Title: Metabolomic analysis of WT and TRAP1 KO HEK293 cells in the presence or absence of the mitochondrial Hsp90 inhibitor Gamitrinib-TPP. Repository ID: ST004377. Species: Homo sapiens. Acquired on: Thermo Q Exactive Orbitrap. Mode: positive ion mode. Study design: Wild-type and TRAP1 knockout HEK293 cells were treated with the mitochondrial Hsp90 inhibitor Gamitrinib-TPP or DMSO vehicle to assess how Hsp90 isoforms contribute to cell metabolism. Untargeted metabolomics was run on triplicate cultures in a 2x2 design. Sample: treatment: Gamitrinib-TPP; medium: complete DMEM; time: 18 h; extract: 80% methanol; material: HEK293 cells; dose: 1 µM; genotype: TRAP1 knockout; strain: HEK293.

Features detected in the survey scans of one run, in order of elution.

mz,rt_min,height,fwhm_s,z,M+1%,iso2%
329.157,2.68,2.6e4,11,-,-,-
307.175,2.68,2.3e4,12,-,-,-
209.138,2.68,1.4e4,9,-,-,-
272.131,2.70,7.1e4,12,1,24,-
343.295,2.70,5.1e4,17,-,-,-
239.149,2.75,2.3e5,12,1,11,-
256.175,2.75,1.9e5,12,1,11,-
354.212,2.75,3.2e4,12,-,-,-
261.131,2.75,2.3e4,11,-,-,-
114.087,2.77,2.9e4,20,-,-,-
144.048,2.79,4.6e4,11,-,-,-
174.149,2.79,2.9e4,19,-,-,-
114.087,2.79,2.3e4,17,-,-,-
331.205,2.79,1.5e4,11,-,-,-
157.085,2.79,1.4e4,41,-,-,-
455.254,2.81,2.6e4,19,-,-,-
142.061,2.81,1.9e4,45,-,-,-
227.175,2.84,1.5e5,8,1,13,-
115.088,2.84,2.3e4,12,-,-,-
235.098,2.84,2.2e4,15,-,-,-
204.105,2.84,2.1e4,11,-,-,-
517.331,2.86,2.1e4,20,-,-,-
96.081,2.86,1.8e4,16,-,-,-
285.131,2.86,1.5e4,9,-,-,-
310.186,2.88,9.1e4,12,1,16,-
217.105,2.88,8.0e4,12,-,-,-
280.175,2.88,3.0e4,11,-,-,-
265.112,2.88,2.7e4,15,-,-,-
315.141,2.88,2.3e4,9,-,-,-
293.159,2.88,1.6e4,11,-,-,-
313.155,2.88,1.6e4,11,-,-,-
263.149,2.88,1.5e4,9,-,-,-
212.149,2.90,1.0e5,11,-,-,-
114.088,2.90,2.3e4,13,-,-,-
244.034,2.93,4.5e4,11,-,-,-
203.008,2.93,3.0e4,9,-,-,-
127.073,2.95,2.3e5,11,-,-,-
112.062,2.95,1.4e5,248,-,-,-
127.061,2.95,4.7e4,186,-,-,-
172.097,2.95,4.6e4,12,-,-,-
111.067,2.95,4.0e4,294,-,-,-
252.123,2.95,3.3e4,13,-,-,-
140.057,2.95,2.5e4,25,-,-,-
153.052,2.95,2.5e4,13,-,-,-
239.079,2.95,2.3e4,9,-,-,-
129.041,2.95,1.5e4,32,-,-,-
108.056,2.97,2.8e4,12,-,-,-
353.048,2.99,2.6e4,12,-,-,-
150.055,3.02,1.7e4,19,-,-,-
249.133,3.06,5.2e4,8,-,-,-
271.115,3.06,4.8e4,8,-,-,-
266.160,3.06,4.7e4,8,-,-,-
279.170,3.08,7.1e4,11,-,-,-
353.122,3.08,4.0e4,23,1,31,34
134.081,3.08,4.0e4,8,-,-,-
218.139,3.10,1.4e5,9,-,-,-
361.171,3.10,7.6e4,31,1,27,-
173.078,3.13,2.3e5,7,-,-,-
244.191,3.13,2.1e5,7,-,-,-
226.180,3.13,1.4e5,7,-,-,-
245.186,3.13,1.2e5,7,-,-,-
266.172,3.13,8.4e4,7,-,-,-
225.135,3.13,7.8e4,8,-,-,-
190.090,3.13,3.4e4,5,-,-,-
213.052,3.13,2.9e4,5,-,-,-
133.086,3.13,2.6e4,8,-,-,-
198.185,3.13,1.5e4,13,-,-,-
265.155,3.15,3.0e4,5,-,-,-
158.964,3.17,7.4e4,14,-,-,-
288.217,3.17,4.7e4,7,-,-,-
153.063,3.17,3.9e4,5,-,-,-
125.084,3.17,3.6e4,8,-,-,-
230.175,3.17,3.4e4,9,-,-,-
161.071,3.17,1.6e4,11,-,-,-
199.991,3.19,1.2e5,14,-,-,-
175.034,3.19,7.6e4,39,-,-,-
174.938,3.19,2.2e4,14,-,-,-
212.164,3.19,2.0e4,13,-,-,-
276.027,3.19,1.5e4,12,-,-,-
241.017,3.21,2.9e4,16,-,-,-
130.061,3.21,1.5e4,83,-,-,-
100.112,3.24,7.6e4,92,-,-,-
248.170,3.24,4.4e4,16,-,-,-
465.184,3.24,3.6e4,60,-,-,-
147.053,3.26,2.8e4,82,-,-,-
464.181,3.32,1.2e5,60,-,-,-
365.921,3.35,1.9e4,291,-,-,-
152.057,3.35,1.5e4,79,-,-,-
298.097,3.37,2.5e5,32,1,13,4
181.108,3.37,3.5e4,27,-,-,-
204.123,3.37,2.7e4,52,-,-,-
191.008,3.41,1.7e4,37,-,-,-
120.048,3.43,4.2e4,21,-,-,-
216.061,3.46,2.4e4,39,-,-,-
146.060,3.46,1.6e4,31,-,-,-
338.051,3.50,1.5e4,37,-,-,-
124.052,3.59,1.8e4,15,-,-,-
167.093,3.63,2.0e5,5,-,-,-
161.092,3.70,2.8e4,28,-,-,-
115.050,3.72,1.6e4,249,-,-,-
